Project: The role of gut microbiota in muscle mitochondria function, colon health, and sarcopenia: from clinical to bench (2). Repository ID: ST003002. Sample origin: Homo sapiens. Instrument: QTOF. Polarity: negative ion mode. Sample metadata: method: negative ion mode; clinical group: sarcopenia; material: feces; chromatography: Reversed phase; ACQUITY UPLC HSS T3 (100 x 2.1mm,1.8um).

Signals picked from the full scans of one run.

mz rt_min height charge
595.140 1.93 8.0e2 -
243.897 1.93 6.6e2 -
186.856 1.93 4.1e2 -
355.161 1.93 3.3e2 -
181.839 1.95 4.0e2 -
254.948 1.95 2.9e2 -
259.119 1.96 4.4e2 -
259.082 1.96 4.4e2 -
245.895 1.97 4.2e2 -
210.900 1.97 3.8e2 -
493.167 1.97 4.2e2 -
379.159 1.97 4.0e2 -
198.907 1.98 3.6e2 -
227.903 1.98 3.5e2 -
119.948 1.98 2.8e2 -
184.884 1.99 4.6e2 -
145.862 1.99 4.6e2 -
139.873 1.99 3.5e2 -
232.028 2.00 7.2e2 -
393.892 2.00 3.1e2 -
144.045 2.02 8.2e2 -
188.035 2.02 4.4e2 -
257.897 2.03 1.3e3 -
225.088 2.03 6.3e2 -
231.978 2.03 5.2e2 -
229.003 2.03 3.3e2 -
229.155 2.03 2.7e2 -
158.082 2.04 1.3e3 -
293.873 2.04 1.2e3 -
250.983 2.04 6.4e2 -
216.012 2.04 5.9e2 -
113.025 2.05 1.2e3 -
295.870 2.05 5.6e2 -
195.052 2.07 1.2e3 -
281.099 2.07 1.2e3 -
344.965 2.07 1.1e3 -
88.041 2.07 9.4e2 -
271.014 2.07 8.9e2 -
303.080 2.07 7.9e2 -
338.052 2.07 7.5e2 -
